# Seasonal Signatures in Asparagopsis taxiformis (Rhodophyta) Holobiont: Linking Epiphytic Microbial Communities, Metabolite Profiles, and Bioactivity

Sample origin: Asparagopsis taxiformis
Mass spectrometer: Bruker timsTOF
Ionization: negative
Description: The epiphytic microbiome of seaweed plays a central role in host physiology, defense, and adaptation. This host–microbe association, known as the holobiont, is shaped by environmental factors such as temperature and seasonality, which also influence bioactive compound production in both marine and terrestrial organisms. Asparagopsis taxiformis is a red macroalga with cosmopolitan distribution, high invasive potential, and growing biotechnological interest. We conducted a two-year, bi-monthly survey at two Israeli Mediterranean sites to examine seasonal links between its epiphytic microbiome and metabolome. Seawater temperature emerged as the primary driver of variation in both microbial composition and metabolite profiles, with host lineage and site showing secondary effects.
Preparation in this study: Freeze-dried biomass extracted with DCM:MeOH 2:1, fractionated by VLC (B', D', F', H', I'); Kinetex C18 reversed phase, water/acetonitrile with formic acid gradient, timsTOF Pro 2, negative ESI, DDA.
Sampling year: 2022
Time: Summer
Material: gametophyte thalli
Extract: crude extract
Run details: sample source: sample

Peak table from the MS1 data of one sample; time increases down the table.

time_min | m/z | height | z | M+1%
5.29 | 480.6160 | 2.3e3 | - | -
5.29 | 196.8021 | 1.8e3 | - | -
5.29 | 476.6205 | 1.8e3 | - | -
5.29 | 380.7143 | 1.1e3 | - | -
5.31 | 333.1461 | 3.0e3 | - | -
5.31 | 242.7499 | 2.9e3 | - | -
5.31 | 194.8043 | 2.8e3 | - | -
5.31 | 236.7561 | 2.8e3 | - | -
5.31 | 410.6293 | 2.1e3 | - | -
5.31 | 456.6756 | 1.3e3 | - | -
5.33 | 221.0672 | 2.9e3 | - | -
5.33 | 301.0523 | 1.6e3 | - | -
5.34 | 315.1354 | 2.1e3 | - | -
5.36 | 310.8782 | 1.3e3 | - | -
5.38 | 448.6442 | 3.7e3 | - | -
5.38 | 156.9432 | 1.1e3 | - | -
5.40 | 261.0599 | 2.7e3 | - | -
5.42 | 440.1818 | 3.6e3 | - | -
5.44 | 498.1262 | 3.4e3 | - | -
5.44 | 500.1244 | 3.3e3 | - | -
5.48 | 355.1511 | 2.8e3 | - | -
5.54 | 453.8451 | 2.8e3 | - | -
5.54 | 309.1711 | 2.3e3 | - | -
5.54 | 118.9116 | 1.1e3 | - | -
5.57 | 312.9146 | 3.0e3 | - | -
5.57 | 443.0660 | 1.4e3 | - | -
5.59 | 257.9427 | 2.2e3 | - | -
5.59 | 500.6845 | 2.1e3 | - | -
5.61 | 440.8609 | 1.9e3 | - | -
5.61 | 397.8173 | 1.2e3 | - | -
5.66 | 350.8707 | 1.5e3 | - | -
5.68 | 330.7618 | 1.4e3 | - | -
5.68 | 156.9433 | 1.2e3 | - | -
5.71 | 500.6394 | 2.2e3 | - | -
5.71 | 498.6418 | 2.0e3 | - | -
5.71 | 288.8871 | 1.2e3 | - | -
5.75 | 100.9858 | 2.3e3 | - | -
5.75 | 144.9649 | 1.9e3 | - | -
5.75 | 446.8313 | 1.8e3 | - | -
5.76 | 489.0535 | 3.5e3 | - | -
5.76 | 208.9083 | 1.5e3 | - | -
5.80 | 376.6690 | 3.5e3 | - | -
5.80 | 431.0476 | 2.6e3 | - | -
5.81 | 545.7238 | 2.3e3 | - | -
5.81 | 468.6586 | 1.7e3 | - | -
5.85 | 310.8391 | 1.5e3 | - | -
5.88 | 368.6771 | 3.7e3 | - | -
5.88 | 446.8600 | 2.3e3 | - | -
5.90 | 287.8345 | 2.3e3 | - | -
5.90 | 138.8753 | 2.1e3 | - | -
5.92 | 136.8776 | 1.3e3 | - | -
5.95 | 409.0408 | 2.0e3 | - | -
5.95 | 329.1153 | 1.8e3 | - | -
5.95 | 411.0389 | 1.7e3 | - | -
5.95 | 602.2358 | 1.6e3 | - | -
5.97 | 290.9533 | 2.1e3 | - | -
5.97 | 310.8781 | 1.4e3 | - | -
5.97 | 506.8327 | 1.3e3 | - | -
5.99 | 167.1078 | 2.4e3 | - | -
5.99 | 166.9575 | 1.4e3 | - | -
6.01 | 576.0370 | 2.7e3 | - | -
6.01 | 580.0332 | 2.6e3 | - | -
6.01 | 140.9784 | 2.6e3 | - | -
6.01 | 433.1624 | 1.5e3 | - | -
6.02 | 421.1620 | 3.3e3 | - | -
6.02 | 335.2232 | 1.8e3 | - | -
6.04 | 482.6051 | 2.7e3 | - | -
6.06 | 484.6037 | 2.4e3 | - | -
6.08 | 364.7229 | 3.4e3 | - | -
6.08 | 458.8309 | 2.4e3 | - | -
6.08 | 372.7137 | 2.0e3 | - | -
6.11 | 374.7114 | 2.5e3 | - | -
6.11 | 286.7397 | 2.0e3 | - | -
6.11 | 376.7092 | 1.8e3 | - | -
6.11 | 244.9062 | 1.7e3 | - | -
6.13 | 218.9316 | 3.1e3 | - | -
6.22 | 320.7419 | 3.3e3 | - | -
6.22 | 318.7436 | 3.0e3 | - | -
6.22 | 568.5067 | 2.6e3 | - | -
6.22 | 269.2119 | 2.0e3 | - | -
6.22 | 120.9094 | 1.8e3 | - | -
6.22 | 576.4978 | 1.8e3 | - | -
6.24 | 136.8778 | 1.4e3 | - | -
6.26 | 251.1327 | 3.7e3 | - | -
6.26 | 722.3931 | 3.1e3 | - | -
6.26 | 724.3907 | 2.2e3 | - | -
6.26 | 720.3947 | 1.9e3 | - | -
6.28 | 352.2130 | 3.7e3 | - | -
6.28 | 197.1184 | 3.0e3 | - | -
6.28 | 636.4731 | 2.8e3 | - | -
6.28 | 134.9490 | 2.3e3 | - | -
6.28 | 372.1181 | 1.8e3 | - | -
6.28 | 254.7501 | 1.7e3 | - | -
6.28 | 718.3971 | 1.3e3 | - | -
6.30 | 644.4651 | 3.7e3 | - | -
6.31 | 616.2516 | 3.2e3 | - | -
6.31 | 248.7558 | 2.3e3 | - | -
6.33 | 117.9288 | 1.3e3 | - | -
6.33 | 350.8713 | 1.3e3 | - | -
6.35 | 604.4663 | 3.5e3 | - | -
